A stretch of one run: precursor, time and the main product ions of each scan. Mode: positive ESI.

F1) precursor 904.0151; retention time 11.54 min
110.1009 8
123.9369 9
226.0618 9
226.9504 100
227.9535 10
228.9610 8
234.1048 8
273.1830 9
292.9614 9
360.1196 8
362.9232 30
365.0526 9
430.9140 21
437.1842 9
469.3701 8
498.9060 19
501.2320 9
504.2504 13
538.2511 9
566.8784 18
581.2719 30
582.2720 34
584.7434 9
600.8510 10
607.2523 13
624.2447 12
625.2639 14
626.2734 14
627.2711 9
634.8743 33
702.8649 26
753.4265 9
764.1911 9
770.8454 16
838.8271 8
901.5670 10

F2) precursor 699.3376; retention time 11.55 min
129.9853 8
136.1128 7
139.0839 8
145.1728 9
158.9361 8
158.9578 13
186.9913 7
191.0591 6
226.9489 100
227.9475 6
242.9237 6
243.9386 6
252.8761 8
282.3084 8
294.9382 16
312.2907 6
362.9251 20
364.9195 7
430.9138 48
431.9191 9
444.7216 6
493.4758 7
498.8983 25
499.2697 7
532.4407 8
532.8541 7
566.8890 51
620.3995 6
629.4073 6
634.8763 7
669.2393 7
669.4687 7
669.9817 8
696.6408 8
697.4420 7
697.5287 9

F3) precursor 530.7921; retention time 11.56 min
130.1534 7
158.9648 20
226.9507 100
257.1725 7
257.9740 7
261.1163 8
275.1272 8
294.3086 8
326.8884 7
340.3546 8
362.9203 21
395.8108 7
398.3642 7
430.9095 12
434.2815 7
437.0933 7
451.7910 9
458.3020 9
485.0484 7
527.5591 30
528.5219 9
528.5634 12
529.1866 11

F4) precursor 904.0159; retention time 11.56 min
158.9636 10
226.9509 100
227.9568 8
242.9303 9
268.9803 6
269.1076 6
294.9430 8
359.1503 6
362.9238 30
430.9116 16
454.1668 7
472.8949 8
498.9043 9
499.9109 7
508.2471 6
530.4691 6
537.2468 11
546.2113 6
548.2376 8
565.2324 8
566.8896 19
567.2383 6
581.2771 20
582.2778 20
597.1994 7
601.0811 7
605.2261 9
608.2524 6
624.2531 11
625.2659 24
634.8780 22
703.8645 12
770.8657 15
838.8585 10
855.5767 6
902.3041 8

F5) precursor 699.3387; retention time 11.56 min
90.9760 7
117.8750 6
149.0851 7
153.0493 6
158.9638 15
226.9513 100
227.9574 6
261.1476 7
262.1388 5
289.0415 5
292.9516 6
294.9360 10
312.2947 6
319.2281 5
354.9807 6
359.8709 6
362.9282 28
363.9248 11
391.2164 5
421.3224 6
422.8794 6
430.9131 47
431.9212 12
482.5188 6
498.8951 18
529.0219 5
530.4645 6
564.9216 11
566.8862 33
567.8870 10
613.3900 7
634.8710 9
664.9285 6
696.5819 7
697.0936 5
697.6517 6

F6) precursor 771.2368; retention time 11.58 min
132.9879 9
158.9626 43
200.9560 8
226.9500 99
226.9994 7
227.9540 10
235.1260 7
263.1186 8
265.9655 13
290.8574 8
294.9315 7
362.9269 45
364.9205 11
374.8231 7
415.2750 8
420.8975 7
429.9137 7
430.9141 66
431.9163 8
466.2289 7
471.2259 8
490.3827 8
498.9009 100
499.9029 17
500.9005 10
503.0519 7
528.9713 7
546.6995 9
566.8856 58
567.8882 8
634.8730 44
635.8794 16
677.9673 8
702.8597 18
745.3494 7
769.1668 8

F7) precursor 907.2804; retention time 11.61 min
135.0771 8
158.9602 13
175.9520 9
226.9488 100
232.9190 8
246.0972 8
311.3035 9
320.8544 7
341.2008 8
362.9253 25
402.3660 15
403.3756 9
430.9122 20
498.8979 16
499.9104 10
544.9975 9
565.2391 29
566.2458 11
580.2715 18
581.2681 26
582.2768 25
624.2494 14
625.2659 20
627.2742 16
634.8719 34
635.8732 13
658.3254 8
671.7897 8
702.8608 18
770.8495 24
787.8640 10
829.5457 8
903.5605 35
904.0666 8
904.5661 39
905.5741 10

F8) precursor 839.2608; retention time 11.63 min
146.1122 8
158.9621 32
193.0534 7
222.9769 7
226.9500 100
227.9603 7
228.9557 10
294.9406 9
295.9431 6
334.1891 7
343.2081 7
362.9242 16
423.1672 9
430.9154 18
435.2574 7
448.3812 7
448.8575 7
498.9033 17
508.5754 6
508.8132 6
563.3225 7
566.8906 46
567.8974 7
568.8947 7
569.8822 8
631.8530 7
634.8913 10
671.2867 7
702.8629 24
703.8564 6
704.8621 7
770.8539 6
772.8394 7
837.5579 12
837.6184 18
837.6835 7

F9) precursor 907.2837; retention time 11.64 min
158.9627 35
226.9499 100
284.2652 9
294.9394 14
343.2118 10
362.9260 27
402.3663 19
430.9164 41
437.1815 8
494.5631 11
498.9079 14
504.2460 8
549.2300 12
563.2753 10
566.2331 14
566.2733 10
566.8887 23
581.2733 31
582.2739 31
583.2769 14
589.2480 8
597.9886 8
607.2548 9
608.2453 8
624.2608 11
624.3149 9
625.2640 32
626.2675 16
634.8765 31
638.0098 10
702.8561 14
770.8569 20
859.5851 10
903.5623 39
904.5722 54
905.5660 19

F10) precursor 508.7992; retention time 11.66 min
116.1101 11
172.9823 11
184.8846 8
214.1198 9
226.9463 16
232.1454 11
237.1806 9
238.9459 12
256.2585 100
257.2664 21
269.3097 8
270.3070 12
282.3147 9
284.2919 34
285.2978 16
286.0989 11
306.1573 9
310.3740 10
312.8044 10
313.3466 12
352.3423 8
368.3905 11
371.1614 20
375.6824 11
382.2944 8
385.2334 10
407.3330 11
419.3760 8
439.1454 15
446.3303 9
453.7721 9
465.0393 11
469.3215 9
469.3788 9
480.5142 9
506.5231 17

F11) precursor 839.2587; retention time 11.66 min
64.9615 6
90.9740 9
147.1212 7
158.9630 11
173.1236 6
174.1225 8
175.1217 7
226.9500 100
227.9538 9
289.1765 7
292.9590 6
294.9356 11
301.1783 6
305.1972 6
333.1740 6
352.3386 7
362.9232 18
424.2144 9
430.9122 14
441.3713 6
498.8947 13
502.2013 6
566.8872 27
568.9071 10
573.8297 7
634.8760 15
653.5151 6
695.8273 6
702.8569 32
703.8655 7
704.8693 6
770.8489 14
771.4692 6
772.5031 9
794.9900 7
837.5408 16

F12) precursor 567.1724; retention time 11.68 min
115.1153 12
158.9624 51
162.0466 8
176.9750 10
201.0744 8
217.1145 9
226.9503 79
227.9531 14
235.1381 12
263.1899 11
271.3184 8
282.3085 11
283.2957 9
284.2946 8
287.1466 10
294.9400 28
297.3130 11
298.3569 9
362.9248 100
363.9290 11
407.8074 10
429.7774 8
430.9129 45
431.9145 16
436.3070 8
482.2605 8
492.5439 14
493.5424 8
497.2732 16
498.3368 9
530.5198 32
533.4745 8
549.5688 9
564.6003 8
564.6770 9
565.6069 15

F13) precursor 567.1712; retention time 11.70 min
143.0684 7
146.9764 8
158.9629 64
159.9688 9
173.1535 11
184.1265 7
186.8499 7
194.1602 7
199.0930 9
216.9123 7
226.9505 100
227.9524 9
254.2800 8
282.3220 7
283.3158 9
293.9774 9
294.9355 21
309.3443 7
320.1635 8
333.0869 9
362.9266 57
363.0369 7
363.9326 18
364.9273 8
430.9115 68
433.2618 9
465.2969 7
489.4753 9
497.3025 7
498.8984 10
506.5836 7
520.6025 7
523.6077 7
530.5274 13
563.5883 7
565.6031 12

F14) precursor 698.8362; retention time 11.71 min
158.9628 22
173.1446 8
175.9495 7
216.9182 7
226.9487 100
226.9903 7
227.9578 9
263.0350 8
269.9567 7
294.9378 7
296.2539 6
312.2959 7
323.8876 7
349.1712 8
353.0561 6
354.8867 6
357.1129 6
362.9269 13
414.2096 7
420.8158 8
430.9113 91
498.9004 17
498.9678 6
506.3507 6
565.7793 7
566.8853 41
611.9492 7
619.5131 6
634.8738 18
635.3671 8
665.3950 7
669.4611 8
694.4531 7
695.5336 7
696.0060 7
697.0037 7

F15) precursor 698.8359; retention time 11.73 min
140.0688 8
158.9612 16
177.0860 8
185.8827 6
226.9497 100
235.2019 7
251.1671 7
254.9654 7
283.2049 6
311.2847 12
312.2940 7
313.2935 7
356.2106 6
362.9196 22
363.9197 6
369.2232 7
422.8749 8
430.9094 61
490.5450 7
498.8944 19
508.6181 6
565.8969 6
566.1714 8
566.8889 31
567.3367 6
567.7965 8
622.9839 6
634.8765 7
650.3138 7
665.6149 8
669.4653 8
671.8975 7
695.4225 6
695.9962 6
696.5433 9
696.6445 10

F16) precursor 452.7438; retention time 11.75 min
131.9595 84
181.0051 100
216.9209 82
230.8858 82
242.2884 98
261.0153 86
282.9439 91
289.8332 91
313.8539 84
435.4510 95
451.2196 82

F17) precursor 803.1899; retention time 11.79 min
90.9760 7
146.1166 9
161.0882 9
162.9370 10
181.1017 8
226.9498 100
242.9147 8
254.1626 11
263.1513 8
294.9425 18
297.2617 7
298.9175 7
342.2642 7
352.8987 8
362.9225 19
419.2093 8
430.8549 7
430.9122 25
431.9012 7
498.9003 15
500.9194 9
508.5561 8
523.3848 8
566.8888 8
629.0885 7
634.8786 18
634.9761 8
636.9230 7
666.8331 7
735.5173 7
771.3260 8
798.8831 8
799.4859 8
799.7089 10
801.4609 7
801.5109 8

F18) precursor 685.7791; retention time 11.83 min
115.0852 36
158.9634 100
175.1582 33
185.8798 42
211.0183 45
226.9465 82
228.9486 43
243.1747 45
252.8758 39
268.9567 33
272.2133 54
276.9512 32
311.2960 37
336.9430 37
352.8237 39
362.9240 45
387.9674 38
389.1480 42
443.2955 40
455.4810 47
467.4273 38
469.9300 39
494.5543 34
498.9105 43
515.8796 35
518.9775 36
523.2334 39
551.4726 39
566.8933 27
610.2658 32
611.4264 36
629.0821 35
634.8845 34
682.6261 36
683.4251 92
683.5342 28

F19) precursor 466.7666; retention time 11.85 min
135.0516 28
158.9615 37
184.1614 29
193.0775 32
219.0861 29
222.1152 26
226.9487 100
242.2852 31
242.9236 26
265.9531 43
284.8112 39
294.9297 30
310.8506 27
322.0779 30
328.1986 30
329.1185 29
333.0975 34
339.3472 29
352.7894 28
359.1648 36
362.9261 47
364.3625 27
365.3597 41
367.0015 36
397.1453 36
400.8893 41
411.0722 39
427.2233 28
434.4135 34
446.3959 41
463.7729 31
464.2979 30
464.4093 70
464.5150 75
465.1849 28
465.2493 27

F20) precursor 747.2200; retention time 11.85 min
132.9900 19
157.0527 12
189.0867 26
200.9539 24
218.9153 15
226.9468 41
228.9579 18
231.0219 18
235.1318 21
263.1211 18
294.9377 15
336.9178 16
341.3919 13
373.1603 15
388.8658 12
404.9051 12
447.9346 18
459.1280 16
472.9095 14
494.5748 13
529.3643 13
581.0634 17
592.8060 14
679.3452 14
681.5251 12
693.3604 23
693.5351 15
709.3784 100
710.3975 12
711.4188 12
740.5433 13
742.9819 14
744.8369 25
745.4490 16
745.5925 13
745.6227 24

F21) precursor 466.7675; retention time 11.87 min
145.0221 29
155.1440 26
160.9697 25
175.9524 29
214.2479 30
216.0344 24
217.8896 30
226.9479 100
233.1018 25
242.2828 43
243.2842 22
265.9600 71
276.1713 34
280.3034 24
291.6966 24
294.9294 40
332.0098 24
361.9805 27
364.3528 50
365.3638 27
366.3699 28
420.4451 30
430.9138 23
446.3973 23
453.3534 24
454.8417 25
461.2420 25
463.2787 29
463.7767 54
464.2805 45
464.3114 70
464.4164 40
464.5166 86
464.7742 24
465.2372 39
465.2491 50

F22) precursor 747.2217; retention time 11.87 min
158.9621 37
200.9474 18
216.9201 17
217.1970 18
226.9475 86
253.1742 17
306.9488 17
335.2371 17
362.9230 25
368.2958 17
373.3073 17
379.9024 17
447.0671 17
447.9016 18
472.9139 17
477.1365 17
488.0816 20
494.5624 31
495.8888 17
498.8975 18
508.5792 17
520.5897 21
589.3198 17
592.8317 21
608.8876 20
635.4434 16
689.5811 19
693.3509 21
705.4827 19
709.3786 100
710.3913 23
711.3805 59
711.5045 17
715.4800 27
744.5250 22
745.5766 22

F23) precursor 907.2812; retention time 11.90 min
158.9621 10
226.9505 100
294.9340 9
362.9242 67
363.9309 15
430.9122 51
432.9348 11
449.1767 7
456.8416 11
498.9057 23
499.9017 8
505.4333 9
516.5157 8
566.8891 25
568.9311 8
581.2731 15
582.2899 11
624.2584 11
625.2655 14
626.2645 8
627.2981 8
634.8784 24
702.8578 19
746.6320 8
770.8495 73
771.8545 20
772.8536 14
778.1379 8
819.8611 8
837.3701 8
838.8311 26
838.8885 13
902.6562 8
903.5651 59
904.5657 64
905.5736 18

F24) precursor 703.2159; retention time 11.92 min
135.0494 4
158.9628 29
160.9669 5
223.1254 4
226.9500 76
235.1290 6
294.9355 20
362.9252 30
363.2303 6
363.9284 8
364.0764 4
373.0915 5
401.9342 6
426.8167 4
428.9440 5
430.9126 100
431.9203 20
432.9159 9
440.2810 5
498.9024 30
500.9091 9
536.4660 5
566.8847 21
567.9964 5
574.4114 4
633.4175 9
634.8714 14
635.0211 5
660.5024 5
663.4563 5
670.0018 8
698.9820 12
699.4847 16
699.9747 5
700.4946 5
701.3981 11

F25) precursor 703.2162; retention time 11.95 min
90.9787 4
158.9628 19
221.1144 3
226.9498 40
294.9388 9
362.9245 34
363.9240 3
430.9143 100
431.9151 9
432.9120 5
498.9019 22
499.9030 3
566.8898 13
634.8761 10
669.9919 3
698.9781 4
699.4894 6
701.2965 4
701.3992 5
701.5542 4
701.5948 4

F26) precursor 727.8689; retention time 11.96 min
110.1009 10
125.0382 7
150.0536 9
158.9665 8
175.1271 10
200.9476 9
211.0969 7
218.9127 7
226.9542 8
226.9875 9
227.9988 14
283.1552 7
291.1935 7
294.9336 7
320.8655 13
362.9272 20
402.2177 7
430.9376 8
445.1880 7
472.8472 7
486.3770 8
488.8815 7
503.3110 7
550.7546 9
562.9199 8
590.0681 7
592.8103 9
612.8655 8
634.8309 8
658.3875 18
659.5572 7
685.4379 100
686.4377 27
687.4428 16
725.4450 10
725.6724 9

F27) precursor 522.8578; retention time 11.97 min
135.0053 30
184.8856 52
184.9885 36
205.1974 46
226.9479 30
227.2478 27
239.2317 27
254.2858 28
264.2687 43
265.9501 32
270.2815 25
270.3097 30
271.3147 30
282.9604 38
296.9387 28
312.3195 100
320.8638 24
322.3384 30
340.3577 41
362.9284 41
388.8484 21
390.8456 27
394.6548 31
457.4366 28
486.2793 33
495.7055 28
506.9589 25
519.5579 33
520.5826 91
520.8286 33
521.2621 19
521.3396 26

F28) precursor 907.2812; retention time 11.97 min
98.8975 7
110.9773 6
158.9608 21
197.8089 7
200.9556 6
226.9490 100
227.9500 10
268.9698 6
283.2483 6
294.9362 7
301.2124 8
311.2926 8
336.9175 6
362.9236 33
430.9142 16
498.8979 18
547.2242 10
553.2872 7
566.8917 7
581.2803 15
582.2654 7
592.7571 6
627.2636 6
631.2550 7
634.8773 15
637.0071 6
702.8667 17
703.8593 8
770.8489 15
838.8455 7
839.8461 7
843.5117 7
903.5411 11
903.5908 10
904.5714 12
905.5639 8

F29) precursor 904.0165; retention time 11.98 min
108.9555 8
148.1315 7
158.9594 20
198.1196 9
216.9195 8
226.9498 100
227.9532 12
243.0258 8
294.9359 12
299.0132 9
311.1487 8
323.1891 8
362.8809 8
362.9241 29
389.8628 7
430.9071 14
431.9373 7
495.2847 8
498.9024 14
504.2343 13
522.2554 11
565.2367 10
566.8927 8
581.2689 12
582.2839 18
600.3724 8
605.2755 8
608.2670 9
625.2557 13
634.8733 27
645.5071 8
702.8577 22
770.8537 28
838.8564 7
901.5519 13
901.6148 13

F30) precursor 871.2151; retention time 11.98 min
158.9618 28
208.1350 8
216.9149 8
226.9494 100
244.8469 8
252.1297 11
264.9241 10
294.9342 10
325.0555 9
330.8097 9
349.9555 12
353.2462 8
362.9223 21
430.9103 43
447.8864 9
471.1688 9
488.9375 9
494.5544 8
498.9053 23
566.8858 29
593.2562 9
634.8687 16
635.8826 15
668.5233 8
668.9092 11
702.8598 11
734.7820 10
736.9248 9
739.6713 9
770.9266 8
790.0483 9
801.7184 8
817.8894 8
868.5594 8
868.6714 8
869.6758 8

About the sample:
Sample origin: Cyanobacteria
MS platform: maXis
Preparation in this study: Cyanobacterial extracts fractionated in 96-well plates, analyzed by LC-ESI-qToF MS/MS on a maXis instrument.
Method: LC-ESI-qToF MS/MS, maXis
Data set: Cyanobacteria
Accession: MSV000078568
